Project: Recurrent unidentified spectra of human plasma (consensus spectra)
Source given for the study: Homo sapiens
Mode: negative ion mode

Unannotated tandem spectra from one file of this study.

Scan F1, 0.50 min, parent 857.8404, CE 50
174.9554 : 10000 | 112.9849 : 8740 | 242.9430 : 4011 | 248.9601 : 1024 | 158.9778 : 861 | 310.9306 : 791 | 180.9724 : 740 | 146.9605 : 715 | 178.9484 : 472

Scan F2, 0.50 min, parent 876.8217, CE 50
112.9871 : 10000 | 180.9744 : 1158 | 248.9617 : 962

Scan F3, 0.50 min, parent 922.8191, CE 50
174.9554 : 10000 | 242.9430 : 2397 | 112.9849 : 762 | 304.9136 : 494 | 146.9604 : 416

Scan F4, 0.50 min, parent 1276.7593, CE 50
112.9854 : 10000 | 248.9603 : 5601 | 316.9477 : 3721 | 180.9729 : 1714 | 384.9350 : 1212

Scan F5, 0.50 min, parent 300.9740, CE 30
97.0119 : 10000 | 112.9855 : 8740 | 164.9343 : 630 | 96.0110 : 416

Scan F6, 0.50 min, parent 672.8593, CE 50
112.9859 : 10000

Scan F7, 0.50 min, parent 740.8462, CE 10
452.9220 : 10000 | 316.9474 : 5190 | 384.9348 : 4216 | 520.9092 : 4202 | 248.9601 : 2578 | 468.8960 : 2047 | 588.8966 : 1514 | 112.9854 : 1226 | 604.8706 : 914 | 536.8833 : 778

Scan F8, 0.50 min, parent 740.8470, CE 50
112.9860 : 10000

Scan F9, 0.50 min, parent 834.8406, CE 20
112.9860 : 10000 | 248.9608 : 8125 | 316.9481 : 5557 | 384.9354 : 2925 | 180.9734 : 2268 | 452.9227 : 1750 | 520.9099 : 1021 | 588.8973 : 555 | 426.9230 : 417

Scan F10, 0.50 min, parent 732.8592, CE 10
248.9602 : 10000 | 316.9475 : 8452 | 112.9855 : 7837 | 384.9348 : 4629 | 452.9220 : 2583 | 180.9728 : 2172 | 520.9092 : 1255 | 588.8967 : 622 | 317.9511 : 421

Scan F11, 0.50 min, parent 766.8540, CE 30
112.9861 : 10000 | 248.9609 : 6592 | 316.9481 : 4568 | 384.9355 : 2227 | 180.9734 : 1936 | 290.9491 : 955 | 452.9228 : 908

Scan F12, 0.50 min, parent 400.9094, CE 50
112.9858 : 10000

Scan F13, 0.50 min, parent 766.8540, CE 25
112.9862 : 10000 | 248.9609 : 7422 | 316.9482 : 5386 | 384.9355 : 3125 | 180.9735 : 2058 | 452.9227 : 1733 | 290.9491 : 861 | 520.9101 : 745

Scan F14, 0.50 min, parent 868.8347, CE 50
112.9863 : 10000 | 248.9611 : 2079 | 180.9737 : 1195 | 316.9485 : 444

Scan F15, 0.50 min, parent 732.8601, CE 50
112.9862 : 10000 | 248.9610 : 1150 | 180.9736 : 956

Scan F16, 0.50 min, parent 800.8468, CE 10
248.9602 : 10000 | 316.9475 : 8408 | 112.9855 : 7686 | 384.9348 : 4409 | 452.9220 : 2339 | 180.9728 : 2174 | 520.9093 : 1100 | 588.8972 : 538 | 317.9508 : 406

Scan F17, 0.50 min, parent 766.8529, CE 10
248.9602 : 10000 | 316.9474 : 8545 | 112.9854 : 7896 | 384.9348 : 4526 | 452.9220 : 2472 | 180.9728 : 2178 | 520.9092 : 1189 | 588.8964 : 579 | 317.9509 : 409

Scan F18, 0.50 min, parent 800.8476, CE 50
112.9863 : 10000 | 248.9610 : 1536 | 180.9736 : 1049

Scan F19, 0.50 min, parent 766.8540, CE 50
112.9862 : 10000 | 248.9610 : 1268 | 180.9736 : 992

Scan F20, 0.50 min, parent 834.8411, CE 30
112.9862 : 10000 | 248.9609 : 6172 | 316.9482 : 4446 | 384.9355 : 2502 | 180.9735 : 1848 | 452.9228 : 1265 | 290.9491 : 489 | 520.9099 : 479

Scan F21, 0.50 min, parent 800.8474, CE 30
112.9861 : 10000 | 248.9609 : 6445 | 316.9482 : 4600 | 384.9355 : 2444 | 180.9735 : 1913 | 452.9228 : 1121

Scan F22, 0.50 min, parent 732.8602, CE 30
112.9862 : 10000 | 248.9609 : 6748 | 316.9482 : 4514 | 384.9355 : 1990 | 180.9735 : 1964 | 452.9227 : 733

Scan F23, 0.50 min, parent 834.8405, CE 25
112.9862 : 10000 | 248.9609 : 7021 | 316.9482 : 5059 | 384.9355 : 3010 | 180.9735 : 2100 | 452.9227 : 1996 | 520.9100 : 1105 | 588.8972 : 465

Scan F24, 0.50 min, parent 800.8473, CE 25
112.9859 : 10000 | 248.9607 : 7090 | 316.9480 : 5054 | 384.9353 : 2964 | 180.9733 : 2018 | 452.9226 : 1770 | 520.9099 : 844

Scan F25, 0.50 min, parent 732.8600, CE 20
112.9861 : 10000 | 248.9608 : 8750 | 316.9481 : 6465 | 384.9354 : 3684 | 180.9734 : 2297 | 452.9226 : 2213 | 520.9098 : 1141 | 588.8972 : 460

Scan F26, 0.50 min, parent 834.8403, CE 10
248.9603 : 10000 | 316.9476 : 8691 | 112.9856 : 7402 | 384.9349 : 4385 | 452.9222 : 2410 | 180.9730 : 2124 | 520.9094 : 1111 | 588.8965 : 488 | 317.9510 : 422

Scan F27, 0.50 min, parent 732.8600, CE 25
112.9862 : 10000 | 248.9609 : 7866 | 316.9481 : 5791 | 384.9354 : 3254 | 180.9735 : 2163 | 452.9227 : 1740 | 520.9098 : 671

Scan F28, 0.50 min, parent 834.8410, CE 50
112.9861 : 10000 | 248.9609 : 1794 | 180.9735 : 1104

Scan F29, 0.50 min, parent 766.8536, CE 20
112.9860 : 10000 | 248.9607 : 8848 | 316.9480 : 6377 | 384.9354 : 3704 | 180.9733 : 2313 | 452.9226 : 2289 | 520.9098 : 1263 | 426.9232 : 789 | 588.8970 : 626

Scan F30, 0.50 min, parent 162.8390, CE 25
162.8388 : 10000 | 105.0192 : 375 | 59.0136 : 118 | 73.0293 : 82

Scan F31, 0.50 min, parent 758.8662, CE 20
112.9860 : 10000 | 248.9608 : 9468 | 316.9481 : 7319 | 384.9354 : 4153 | 452.9227 : 2744 | 180.9734 : 2448 | 520.9100 : 1544 | 588.8974 : 763 | 249.9642 : 446

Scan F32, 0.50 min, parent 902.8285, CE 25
112.9862 : 10000 | 248.9609 : 6455 | 316.9482 : 4204 | 384.9355 : 2421 | 180.9735 : 1989 | 452.9228 : 1755 | 520.9100 : 1036 | 588.8975 : 544

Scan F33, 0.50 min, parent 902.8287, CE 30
112.9860 : 10000 | 248.9608 : 5342 | 316.9482 : 3643 | 384.9355 : 2267 | 180.9734 : 1642 | 452.9228 : 1152 | 520.9102 : 504

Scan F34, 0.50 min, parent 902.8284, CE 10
248.9600 : 10000 | 112.9853 : 8428 | 316.9473 : 8374 | 384.9347 : 4126 | 180.9726 : 2314 | 452.9219 : 1857 | 520.9089 : 783

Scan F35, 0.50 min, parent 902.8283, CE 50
112.9863 : 10000 | 248.9611 : 2288 | 180.9737 : 1255 | 316.9485 : 545

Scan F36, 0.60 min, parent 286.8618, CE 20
92.9278 : 10000 | 102.9565 : 823 | 150.8863 : 591 | 94.9248 : 486

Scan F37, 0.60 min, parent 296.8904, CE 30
92.9279 : 10000 | 102.9567 : 4275 | 94.9250 : 2079 | 96.9220 : 497

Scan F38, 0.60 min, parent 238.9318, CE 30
102.9566 : 10000 | 94.9249 : 1039 | 96.9219 : 678 | 112.9853 : 508

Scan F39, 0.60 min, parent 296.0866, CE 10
296.0858 : 10000 | 278.0753 : 557 | 92.9277 : 182 | 94.9247 : 141 | 237.0143 : 141 | 179.0556 : 135 | 239.0113 : 112 | 228.9023 : 78 | 175.9904 : 69 | 174.0402 : 58

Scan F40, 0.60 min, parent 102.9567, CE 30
74.9618 : 10000 | 74.9935 : 936

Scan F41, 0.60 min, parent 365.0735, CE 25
187.0725 : 10000 | 245.0310 : 4907 | 180.0878 : 1387 | 92.9283 : 907 | 168.0279 : 868 | 146.0460 : 804 | 188.0761 : 681 | 145.0620 : 625 | 170.0460 : 467 | 307.1144 : 464

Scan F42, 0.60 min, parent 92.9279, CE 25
92.9277 : 10000 | 93.0454 : 496 | 93.0342 : 141

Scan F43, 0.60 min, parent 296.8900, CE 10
92.9275 : 10000 | 228.9024 : 5127 | 102.9563 : 3909 | 160.9148 : 875 | 94.9245 : 706 | 170.9437 : 528 | 212.8388 : 493

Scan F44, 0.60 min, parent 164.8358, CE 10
164.8356 : 10000 | 105.0187 : 85 | 75.0085 : 70 | 127.8698 : 63

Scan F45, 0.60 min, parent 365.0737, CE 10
365.0729 : 10000 | 245.0311 : 5605 | 307.1146 : 1327 | 240.0491 : 447 | 92.9283 : 435 | 187.0725 : 414 | 308.0983 : 307 | 246.0348 : 296

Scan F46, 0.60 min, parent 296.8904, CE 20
92.9274 : 10000 | 102.9562 : 4773 | 94.9245 : 594

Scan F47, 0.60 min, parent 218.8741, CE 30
92.9278 : 10000 | 59.0136 : 612

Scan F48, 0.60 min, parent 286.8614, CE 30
92.9278 : 10000 | 102.9566 : 864 | 94.9248 : 586

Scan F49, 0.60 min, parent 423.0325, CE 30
173.9663 : 10000 | 303.0089 : 9492 | 92.9280 : 6602 | 187.0723 : 3513 | 245.0310 : 2739 | 141.9943 : 1584 | 80.9168 : 1132 | 175.9820 : 1086 | 64.9525 : 930 | 304.0120 : 801

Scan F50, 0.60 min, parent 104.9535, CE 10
104.9533 : 10000 | 74.0243 : 3816 | 76.9586 : 383

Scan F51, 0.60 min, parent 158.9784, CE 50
102.9886 : 10000 | 118.9418 : 3481 | 95.9521 : 1486 | 103.9890 : 584

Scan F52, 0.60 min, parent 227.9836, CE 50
100.0401 : 10000 | 168.0274 : 3201 | 92.9275 : 1364 | 140.0326 : 1116 | 101.0434 : 638 | 94.9247 : 512

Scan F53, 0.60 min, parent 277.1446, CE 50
92.9283 : 10000

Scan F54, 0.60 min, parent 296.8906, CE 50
92.9276 : 10000 | 102.9564 : 1843 | 94.9247 : 684

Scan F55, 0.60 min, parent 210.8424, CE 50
94.9249 : 10000 | 92.9279 : 9771 | 131.0824 : 964

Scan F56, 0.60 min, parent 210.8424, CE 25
94.9249 : 10000 | 92.9279 : 9814 | 131.0824 : 953

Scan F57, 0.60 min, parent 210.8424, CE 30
94.9250 : 10000 | 92.9279 : 9849 | 131.0824 : 1309

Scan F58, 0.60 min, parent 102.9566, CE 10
102.9565 : 10000 | 74.9616 : 404 | 74.9935 : 186

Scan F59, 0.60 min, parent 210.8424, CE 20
94.9249 : 10000 | 92.9279 : 9795 | 131.0824 : 970

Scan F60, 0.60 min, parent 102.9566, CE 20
74.9617 : 10000 | 102.9565 : 4656 | 74.9935 : 1144

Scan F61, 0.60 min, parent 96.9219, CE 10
96.9218 : 10000 | 96.9597 : 1606 | 97.0290 : 94

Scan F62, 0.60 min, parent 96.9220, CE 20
96.9218 : 10000 | 78.9588 : 773 | 69.0343 : 163 | 79.9569 : 55

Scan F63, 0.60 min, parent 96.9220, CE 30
96.9219 : 10000 | 79.9572 : 4421 | 78.9589 : 2724 | 69.0341 : 188

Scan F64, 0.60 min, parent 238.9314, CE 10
102.9564 : 10000 | 112.9852 : 815 | 94.9247 : 512

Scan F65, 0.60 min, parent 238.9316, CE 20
102.9566 : 10000 | 112.9854 : 770 | 94.9248 : 729 | 96.9219 : 456

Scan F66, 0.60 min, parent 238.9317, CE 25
102.9566 : 10000 | 94.9249 : 989 | 112.9852 : 661 | 96.9218 : 599

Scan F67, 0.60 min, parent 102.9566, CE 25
74.9617 : 10000 | 74.9934 : 1334 | 102.9564 : 1025

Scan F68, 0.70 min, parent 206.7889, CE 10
206.7886 : 10000 | 87.0086 : 383 | 161.0451 : 327 | 80.9166 : 234 | 78.9187 : 83 | 125.8732 : 54

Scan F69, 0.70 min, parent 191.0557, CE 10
191.0554 : 10000

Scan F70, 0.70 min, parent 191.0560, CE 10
191.0556 : 10000

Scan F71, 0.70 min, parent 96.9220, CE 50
79.9571 : 10000 | 78.9588 : 1539

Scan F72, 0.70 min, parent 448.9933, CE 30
344.9815 : 10000 | 240.9705 : 3333 | 300.9918 : 2571 | 282.9811 : 1833 | 218.9885 : 1707 | 191.0195 : 1483 | 234.9835 : 1143 | 230.9861 : 1072 | 274.9760 : 964 | 345.9851 : 916

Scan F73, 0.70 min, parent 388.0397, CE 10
267.9966 : 10000 | 388.0388 : 2966 | 270.7976 : 1132 | 308.0982 : 810 | 272.7947 : 555 | 269.0001 : 513 | 94.9247 : 474

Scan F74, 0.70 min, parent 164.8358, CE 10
164.8357 : 10000 | 165.0398 : 635 | 163.8393 : 493

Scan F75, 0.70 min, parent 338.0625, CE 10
338.0615 : 10000 | 218.0194 : 7280 | 270.7974 : 4285 | 280.1031 : 1083 | 217.1020 : 448 | 92.9274 : 415 | 94.9246 : 394 | 160.0609 : 380 | 162.8379 : 362 | 210.8413 : 344

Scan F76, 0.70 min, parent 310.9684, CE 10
195.0506 : 10000 | 253.0091 : 4382 | 310.9677 : 4187 | 92.9277 : 919 | 193.0350 : 649 | 196.0541 : 499

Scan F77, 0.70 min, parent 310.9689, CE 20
195.0511 : 10000 | 253.0097 : 4116 | 92.9282 : 1428 | 196.0546 : 555

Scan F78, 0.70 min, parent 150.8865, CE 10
92.9277 : 10000

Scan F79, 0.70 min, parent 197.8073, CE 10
197.8074 : 10000 | 162.8385 : 730 | 160.8415 : 235

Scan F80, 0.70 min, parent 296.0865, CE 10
296.0862 : 10000 | 175.0442 : 2659 | 174.0408 : 2327 | 176.0452 : 959 | 207.0507 : 873 | 88.9882 : 856 | 278.0756 : 587 | 175.9908 : 223

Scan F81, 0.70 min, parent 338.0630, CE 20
218.0199 : 10000 | 160.0614 : 5679 | 94.9252 : 2133 | 92.9281 : 1360 | 280.1035 : 1344 | 270.7978 : 925 | 152.8836 : 909 | 212.8392 : 795 | 222.8078 : 740 | 217.1026 : 703

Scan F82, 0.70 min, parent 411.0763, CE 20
321.0445 : 10000 | 195.0512 : 8848 | 193.0356 : 7998 | 411.0756 : 6289 | 103.0041 : 2856 | 217.0329 : 1659 | 194.0387 : 1476 | 322.0470 : 991 | 320.0315 : 968 | 319.0281 : 717

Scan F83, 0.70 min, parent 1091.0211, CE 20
191.0181 : 10000 | 706.9640 : 6494 | 111.0070 : 1685 | 707.9671 : 710 | 192.0214 : 468

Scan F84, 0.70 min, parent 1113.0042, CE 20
191.0181 : 10000 | 728.9456 : 1992 | 111.0070 : 1642 | 920.9743 : 585 | 448.9912 : 538 | 192.0215 : 459

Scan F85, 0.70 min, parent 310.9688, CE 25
195.0510 : 10000 | 253.0097 : 1974 | 92.9282 : 1479 | 129.0195 : 595 | 196.0546 : 514

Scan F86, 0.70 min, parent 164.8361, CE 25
164.8358 : 10000 | 127.8700 : 110 | 136.9321 : 72 | 162.8389 : 52

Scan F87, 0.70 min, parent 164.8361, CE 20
164.8358 : 10000 | 127.8699 : 65

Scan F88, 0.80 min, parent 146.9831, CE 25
89.0242 : 10000

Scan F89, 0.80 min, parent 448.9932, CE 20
344.9814 : 10000 | 448.9923 : 5620 | 386.9920 : 1249 | 315.0072 : 1163 | 345.9849 : 830 | 274.9759 : 594 | 282.9810 : 459 | 300.9915 : 452

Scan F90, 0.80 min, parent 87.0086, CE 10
87.0085 : 10000 | 86.0327 : 379

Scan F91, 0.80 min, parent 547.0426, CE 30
167.0208 : 10000 | 357.0310 : 2330

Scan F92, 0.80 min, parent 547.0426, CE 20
357.0310 : 10000 | 167.0208 : 2231 | 358.0338 : 926 | 379.0135 : 510

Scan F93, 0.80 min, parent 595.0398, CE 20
427.0098 : 10000 | 191.0188 : 3960 | 428.0135 : 1042 | 322.9992 : 685 | 409.0001 : 526

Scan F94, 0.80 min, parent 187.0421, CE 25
187.0417 : 10000 | 115.0207 : 6484 | 114.0244 : 1197 | 71.0138 : 380

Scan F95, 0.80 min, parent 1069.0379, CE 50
362.9656 : 10000 | 240.9699 : 6245 | 322.9730 : 5444 | 111.0079 : 4285 | 406.9552 : 3098 | 344.9809 : 2812 | 388.9446 : 1945 | 366.9627 : 1940 | 191.0189 : 1633 | 87.0079 : 1473

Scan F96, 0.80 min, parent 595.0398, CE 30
191.0189 : 10000 | 427.0100 : 1399 | 322.9992 : 1268 | 111.0079 : 1070 | 192.0223 : 495 | 218.9880 : 409 | 234.9830 : 404

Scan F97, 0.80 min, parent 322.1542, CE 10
322.1534 : 10000 | 321.1012 : 142

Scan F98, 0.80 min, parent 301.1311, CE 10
301.1304 : 10000 | 183.0161 : 1534 | 164.0714 : 279

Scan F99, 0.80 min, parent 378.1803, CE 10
378.1794 : 10000 | 342.2025 : 1399

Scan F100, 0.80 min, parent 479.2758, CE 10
479.2744 : 10000

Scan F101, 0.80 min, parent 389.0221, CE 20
183.0160 : 10000 | 167.0211 : 7993 | 263.9459 : 3096 | 248.0036 : 2345 | 208.7865 : 1631 | 258.9171 : 872 | 281.9570 : 854 | 215.8863 : 824 | 92.9280 : 696 | 204.9979 : 663

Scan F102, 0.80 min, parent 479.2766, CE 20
479.2751 : 10000 | 443.2990 : 1028 | 444.2994 : 161

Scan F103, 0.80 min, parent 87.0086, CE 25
87.0085 : 10000 | 59.0135 : 254

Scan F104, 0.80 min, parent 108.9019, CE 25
61.9880 : 10000 | 108.9017 : 1656

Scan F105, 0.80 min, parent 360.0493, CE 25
80.9166 : 10000 | 116.0714 : 3384 | 167.0208 : 1060 | 188.0926 : 630 | 117.0747 : 463

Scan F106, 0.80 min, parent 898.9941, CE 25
191.0183 : 10000 | 602.9530 : 8257 | 706.9641 : 6802 | 492.9552 : 5312 | 111.0073 : 2581 | 498.9423 : 2214 | 514.9738 : 1858 | 707.9673 : 1086 | 432.9699 : 1020 | 603.9566 : 944

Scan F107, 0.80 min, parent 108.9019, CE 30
61.9880 : 10000 | 108.9017 : 1644 | 107.0371 : 1183 | 81.0340 : 610 | 67.0297 : 475

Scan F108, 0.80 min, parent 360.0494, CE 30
80.9169 : 10000 | 116.0717 : 3137 | 117.0748 : 451

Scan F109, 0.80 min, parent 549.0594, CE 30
191.0190 : 10000 | 167.0202 : 5488 | 111.0079 : 1570 | 381.0294 : 989 | 168.0238 : 735 | 192.0224 : 493

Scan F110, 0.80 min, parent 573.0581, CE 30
191.0190 : 10000 | 111.0079 : 1215 | 167.0202 : 639 | 192.0224 : 483 | 196.9934 : 466

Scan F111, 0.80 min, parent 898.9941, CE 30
492.9554 : 10000 | 191.0186 : 5757 | 498.9425 : 5488 | 602.9533 : 4802 | 432.9700 : 3784 | 514.9738 : 2827 | 111.0076 : 2810 | 444.9684 : 1166 | 496.9633 : 1161 | 476.9604 : 1143

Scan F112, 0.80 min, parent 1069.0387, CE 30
492.9551 : 10000 | 191.0183 : 5835 | 111.0074 : 2317 | 448.9922 : 1218 | 684.9829 : 825 | 470.9727 : 797 | 493.9590 : 721 | 87.0074 : 433 | 450.9447 : 424 | 344.9803 : 409

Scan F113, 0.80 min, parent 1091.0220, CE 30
191.0183 : 10000 | 602.9532 : 5986 | 492.9552 : 5532 | 111.0073 : 5054 | 706.9640 : 3718 | 498.9424 : 2588 | 514.9736 : 1808 | 432.9696 : 1632 | 87.0074 : 967 | 558.9637 : 914

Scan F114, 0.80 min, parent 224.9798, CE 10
167.0206 : 10000 | 224.9793 : 1761 | 168.0239 : 411

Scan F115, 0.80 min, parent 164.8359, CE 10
164.8357 : 10000 | 163.8392 : 472 | 165.0403 : 63

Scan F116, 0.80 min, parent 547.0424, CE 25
167.0210 : 10000 | 357.0311 : 9707 | 358.0339 : 933 | 379.0135 : 607

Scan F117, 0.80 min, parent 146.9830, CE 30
89.0242 : 10000

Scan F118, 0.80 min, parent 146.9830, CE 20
89.0241 : 10000
